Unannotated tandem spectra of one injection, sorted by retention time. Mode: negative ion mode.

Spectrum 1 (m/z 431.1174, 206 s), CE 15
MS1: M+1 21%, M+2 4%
96.960:67 103.056:47 130.065:72 160.077:289 161.080:68 189.054:44 204.067:318 205.070:49 387.198:999 388.201:205

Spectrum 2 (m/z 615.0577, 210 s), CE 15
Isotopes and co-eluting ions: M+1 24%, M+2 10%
96.960:999 116.929:105 260.873:183 268.062:69 268.068:102 269.041:195 270.042:103 270.048:73 352.978:59 369.109:62

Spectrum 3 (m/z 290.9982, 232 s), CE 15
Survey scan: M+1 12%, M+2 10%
108.022:200 136.016:54 150.031:57 163.040:317 164.043:24 165.903:24 211.043:999 212.046:127 213.038:82 227.042:24

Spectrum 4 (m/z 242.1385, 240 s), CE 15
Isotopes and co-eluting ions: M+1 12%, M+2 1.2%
96.960:176 118.968:171 118.981:219 121.063:236 139.110:133 145.029:129 152.894:180 163.038:999 166.090:193 199.076:146

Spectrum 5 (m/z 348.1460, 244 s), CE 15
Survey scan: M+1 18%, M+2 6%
79.957:129 124.008:999 126.003:45 137.026:38 149.986:31 165.019:156 269.044:299 270.046:35 271.059:128 348.146:209

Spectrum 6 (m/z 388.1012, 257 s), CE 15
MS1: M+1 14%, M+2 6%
96.960:972 119.051:584 121.030:236 124.007:362 241.088:166 247.839:364 268.154:263 297.081:154 321.042:999 322.044:179

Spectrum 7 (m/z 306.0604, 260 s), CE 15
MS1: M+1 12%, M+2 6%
74.025:22 96.960:999 98.957:34 114.025:23 163.039:30 183.989:21 202.133:21 227.037:68 269.035:23 270.035:25

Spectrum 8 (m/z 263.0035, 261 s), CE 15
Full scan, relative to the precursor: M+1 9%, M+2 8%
118.942:20 125.012:20 134.038:48 135.045:999 135.168:24 136.048:110 159.079:19 203.071:27 205.084:63 263.005:86

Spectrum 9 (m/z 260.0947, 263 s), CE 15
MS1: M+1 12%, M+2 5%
79.957:183 93.973:107 118.942:295 124.007:427 135.045:999 182.075:308 197.095:136 215.107:793 216.110:173 260.095:588

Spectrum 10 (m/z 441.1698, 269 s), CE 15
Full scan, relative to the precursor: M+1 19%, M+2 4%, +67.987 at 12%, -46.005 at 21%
96.960:166 121.030:217 211.134:250 231.100:195 233.116:174 293.136:147 321.042:731 323.115:241 395.165:999 396.169:178

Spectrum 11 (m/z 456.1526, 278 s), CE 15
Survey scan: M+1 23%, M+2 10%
135.045:211 241.086:198 257.081:315 321.042:787 322.045:280 337.037:270 343.026:315 387.200:221 388.205:142 456.156:999

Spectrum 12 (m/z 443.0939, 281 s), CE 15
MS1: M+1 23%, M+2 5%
85.030:65 175.074:118 221.079:543 223.039:156 251.034:115 252.042:948 253.046:234 267.065:999 268.069:321 322.043:73

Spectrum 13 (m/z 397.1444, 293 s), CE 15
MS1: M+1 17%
126.016:378 196.887:210 207.100:263 254.857:204 257.182:191 260.872:999 261.115:187 262.115:240 269.046:420 397.143:221

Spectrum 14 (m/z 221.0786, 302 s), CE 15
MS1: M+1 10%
79.956:402 113.025:390 135.049:487 141.037:171 143.896:341 153.093:999 167.049:329 168.866:280 173.059:353

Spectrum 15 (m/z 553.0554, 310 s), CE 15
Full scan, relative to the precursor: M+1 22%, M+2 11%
96.960:198 113.024:200 189.056:217 257.081:999 258.086:205 297.107:239 298.109:166 433.107:164 473.138:343 553.060:620

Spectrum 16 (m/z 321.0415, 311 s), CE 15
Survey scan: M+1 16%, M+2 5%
93.035:102 119.050:634 120.054:85 121.029:999 124.006:53 135.045:404 241.085:450 242.089:110 254.854:104 321.040:798

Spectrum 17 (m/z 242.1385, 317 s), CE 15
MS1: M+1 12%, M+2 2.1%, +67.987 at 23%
100.863:212 127.970:372 130.073:255 148.053:999 164.084:269 165.055:599 165.094:220 174.056:338 185.119:310 198.111:462

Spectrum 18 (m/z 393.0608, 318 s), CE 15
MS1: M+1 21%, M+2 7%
107.051:65 123.044:63 260.870:68 269.115:117 269.122:103 313.107:999 314.110:289 317.137:88 349.199:147 393.061:455

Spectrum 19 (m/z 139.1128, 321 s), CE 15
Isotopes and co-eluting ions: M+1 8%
123.081:258 139.113:999

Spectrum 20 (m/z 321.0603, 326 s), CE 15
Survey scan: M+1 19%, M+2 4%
96.960:999 100.935:90 119.050:589 121.030:376 122.032:97 135.045:135 147.044:139 241.082:229 241.088:520 283.026:179

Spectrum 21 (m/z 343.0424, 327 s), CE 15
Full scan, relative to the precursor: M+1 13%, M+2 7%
96.961:458 98.956:99 116.927:101 148.053:206 156.110:140 177.088:130 211.135:124 223.095:999 224.097:138 254.021:101

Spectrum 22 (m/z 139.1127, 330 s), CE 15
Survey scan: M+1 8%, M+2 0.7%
51.106:999

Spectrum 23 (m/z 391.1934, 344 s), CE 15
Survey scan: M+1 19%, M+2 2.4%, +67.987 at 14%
96.961:269 124.008:240 184.142:278 186.929:625 255.027:489 256.155:406 283.022:999 298.051:278 313.069:346 314.077:320

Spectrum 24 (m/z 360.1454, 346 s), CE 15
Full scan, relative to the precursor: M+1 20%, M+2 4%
79.958:37 106.981:44 124.008:213 194.119:18 201.151:37 212.875:16 232.062:21 232.070:18 307.188:16 360.145:999

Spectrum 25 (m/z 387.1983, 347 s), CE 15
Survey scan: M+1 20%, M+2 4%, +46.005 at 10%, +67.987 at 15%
85.030:102 98.027:84 100.005:104 113.025:85 124.006:93 172.027:72 183.144:106 254.863:91 369.184:90 387.198:999

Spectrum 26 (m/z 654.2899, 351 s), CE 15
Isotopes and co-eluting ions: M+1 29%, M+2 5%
154.943:545 165.021:468 521.770:464 524.778:514 576.127:357 632.301:999 632.359:363 632.781:390 632.801:608 633.283:367

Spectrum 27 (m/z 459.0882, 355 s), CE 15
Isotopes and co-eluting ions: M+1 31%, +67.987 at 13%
224.046:94 239.034:53 240.042:69 267.029:244 268.036:546 269.039:145 283.059:999 284.063:222 287.090:32 459.086:48

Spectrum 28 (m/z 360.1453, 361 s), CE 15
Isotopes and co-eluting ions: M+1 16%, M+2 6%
79.957:116 106.981:29 111.856:18 124.007:999 126.003:50 260.130:17 292.194:26 342.135:319 343.138:61 360.145:871

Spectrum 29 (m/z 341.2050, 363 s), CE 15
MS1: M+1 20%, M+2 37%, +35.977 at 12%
79.961:256 99.948:283 101.940:199 106.980:402 124.007:999 182.061:190 211.131:221 263.067:327 274.171:208 326.200:252

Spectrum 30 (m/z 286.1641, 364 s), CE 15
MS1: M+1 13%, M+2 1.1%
106.981:100 111.960:116 150.020:104 151.040:999 159.084:144 161.025:141 179.998:118 183.000:95 202.049:93 259.076:95

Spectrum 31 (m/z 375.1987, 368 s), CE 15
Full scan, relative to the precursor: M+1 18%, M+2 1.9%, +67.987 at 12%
124.006:200 153.128:186 199.041:317 213.150:484 267.121:270 294.106:373 297.041:275 298.041:196 355.108:196 375.199:999

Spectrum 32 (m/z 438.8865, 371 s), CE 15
145.015:984 148.114:536 226.762:463 237.126:478 274.076:521 316.117:405 322.899:999 353.869:521 394.219:536 403.137:405

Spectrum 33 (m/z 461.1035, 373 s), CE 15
137.100:999 195.064:480 205.123:506 213.137:532 254.046:947 270.052:636 293.188:636 299.183:545 302.009:506 344.153:613

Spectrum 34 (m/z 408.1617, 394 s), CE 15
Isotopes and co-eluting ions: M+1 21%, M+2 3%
71.015:245 113.024:350 167.034:275 200.129:289 232.114:239 283.024:511 284.034:286 307.117:282 327.048:999 328.050:799

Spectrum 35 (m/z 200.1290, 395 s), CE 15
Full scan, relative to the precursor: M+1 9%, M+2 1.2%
51.944:925 74.026:189 119.051:579 121.031:999 127.114:217 156.142:431 163.906:358 164.033:631 166.868:200 183.972:291

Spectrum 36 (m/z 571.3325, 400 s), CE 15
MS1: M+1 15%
96.960:67 353.127:51 407.276:279 408.280:999 409.281:217 409.290:60 440.387:72 505.159:55 508.808:74 571.335:503

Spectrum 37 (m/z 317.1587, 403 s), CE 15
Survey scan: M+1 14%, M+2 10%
79.959:455 80.966:486 106.981:516 124.007:999 135.046:344 178.028:546 180.912:359 199.070:348 237.141:396 279.169:433

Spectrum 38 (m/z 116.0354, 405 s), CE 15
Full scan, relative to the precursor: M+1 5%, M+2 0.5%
57.809:110 63.881:87 99.926:999 100.132:148 100.533:120

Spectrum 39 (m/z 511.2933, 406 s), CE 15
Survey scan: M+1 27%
99.928:525 116.928:999 226.963:596 232.157:535 307.233:636 312.040:555 312.763:596 335.117:515 335.221:565 395.162:545

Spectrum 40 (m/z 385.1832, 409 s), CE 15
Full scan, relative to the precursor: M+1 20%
96.960:127 124.007:186 191.143:116 209.119:133 235.134:150 313.206:120 316.118:547 317.122:171 319.112:103 385.182:999

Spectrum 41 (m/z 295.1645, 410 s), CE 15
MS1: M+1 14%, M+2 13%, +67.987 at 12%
153.998:442 165.125:634 183.017:730 183.042:624 209.081:442 239.035:577 252.158:999 278.028:922 282.052:700 282.060:434

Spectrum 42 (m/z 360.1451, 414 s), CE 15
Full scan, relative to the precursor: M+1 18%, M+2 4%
79.957:123 124.007:600 181.050:260 182.057:104 207.136:87 209.046:165 233.118:178 251.127:243 300.089:97 360.144:999

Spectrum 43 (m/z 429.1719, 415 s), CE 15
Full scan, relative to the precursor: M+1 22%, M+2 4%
125.098:435 187.100:334 226.143:559 235.171:303 253.180:999 269.172:403 269.179:325 311.181:383 363.178:358 429.169:525

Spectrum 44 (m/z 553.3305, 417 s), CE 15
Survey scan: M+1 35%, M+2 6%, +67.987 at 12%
101.024:17 279.159:24 284.027:33 284.033:59 299.054:106 374.275:23 391.282:526 392.286:211 393.284:49 553.330:999

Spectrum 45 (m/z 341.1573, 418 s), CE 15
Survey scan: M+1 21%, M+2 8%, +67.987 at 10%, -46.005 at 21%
79.956:694 89.924:218 124.007:999 137.025:180 162.019:203 169.124:173 191.143:342 234.147:259 245.141:192 287.166:173

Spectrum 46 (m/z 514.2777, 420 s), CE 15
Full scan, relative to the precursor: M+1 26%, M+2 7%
124.007:8 514.278:999

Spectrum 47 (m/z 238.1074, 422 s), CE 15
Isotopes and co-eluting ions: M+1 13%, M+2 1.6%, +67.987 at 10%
99.928:539 125.096:377 133.065:475 138.101:441 149.093:426 150.916:491 167.017:393 177.125:999 177.905:377 219.863:491

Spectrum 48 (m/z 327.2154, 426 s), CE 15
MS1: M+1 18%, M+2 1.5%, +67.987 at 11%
79.958:668 106.981:999 124.008:815 149.097:228 177.127:379 197.117:205 201.113:226 209.154:218 286.076:398 327.215:474

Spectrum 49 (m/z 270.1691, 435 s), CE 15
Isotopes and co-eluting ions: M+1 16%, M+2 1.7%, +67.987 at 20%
74.022:430 124.016:623 137.025:999 153.020:344 159.045:419 162.020:451 225.149:376 226.149:451 243.065:505 259.097:365

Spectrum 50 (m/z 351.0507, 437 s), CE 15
137.024:999 138.023:75 168.205:75 243.065:84 253.056:128 271.060:292 271.096:301 272.062:106 286.202:117 351.052:337

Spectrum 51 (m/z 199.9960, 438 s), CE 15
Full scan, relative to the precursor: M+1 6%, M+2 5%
79.957:190 80.998:34 89.973:36 119.049:67 120.022:116 121.029:999 122.032:89 132.165:63 134.916:53 160.015:373

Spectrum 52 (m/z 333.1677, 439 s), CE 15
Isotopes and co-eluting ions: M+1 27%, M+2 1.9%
82.010:163 121.029:776 149.062:170 205.051:167 233.072:216 234.085:215 248.104:311 253.049:437 255.101:999 333.166:354

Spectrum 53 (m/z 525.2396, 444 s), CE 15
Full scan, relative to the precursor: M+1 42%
113.060:24 141.055:72 142.060:26 207.137:33 233.118:41 251.127:999 252.132:147 273.076:174 353.029:65 525.239:57

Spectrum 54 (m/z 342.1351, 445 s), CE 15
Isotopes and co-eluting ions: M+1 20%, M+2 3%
79.958:41 124.006:152 149.894:27 191.144:32 216.274:86 285.065:71 287.115:30 304.752:31 317.734:46 342.135:999

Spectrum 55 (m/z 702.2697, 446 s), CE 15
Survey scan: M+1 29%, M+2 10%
79.957:34 179.024:54 275.118:101 480.199:27 496.197:39 497.197:27 526.242:999 527.245:386 528.245:110 702.270:293

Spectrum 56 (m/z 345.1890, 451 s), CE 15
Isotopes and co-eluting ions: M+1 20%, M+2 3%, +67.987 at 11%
124.007:419 149.060:326 177.055:197 209.065:222 233.121:217 235.097:222 246.124:234 249.113:254 269.043:999 317.301:443

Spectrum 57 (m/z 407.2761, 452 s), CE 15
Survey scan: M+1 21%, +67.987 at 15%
78.960:662 116.927:335 152.996:710 233.157:619 256.237:320 287.057:495 290.070:400 331.193:480 342.139:999 370.978:531

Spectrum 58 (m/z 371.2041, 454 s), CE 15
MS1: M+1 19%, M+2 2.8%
140.100:53 162.129:80 219.151:146 238.050:51 270.116:55 311.220:51 317.294:49 327.137:106 353.192:115 371.204:999

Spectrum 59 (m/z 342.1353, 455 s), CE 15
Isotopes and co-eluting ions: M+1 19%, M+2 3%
79.958:130 106.979:48 124.007:369 126.003:20 126.859:24 193.158:39 206.083:19 285.065:64 287.062:23 342.135:999

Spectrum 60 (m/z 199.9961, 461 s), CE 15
98.978:154 119.051:816 120.022:190 121.029:999 121.032:573 122.032:627 156.892:113 160.018:303 161.063:164 166.865:108

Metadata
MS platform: Waters SYNAPT G2-S
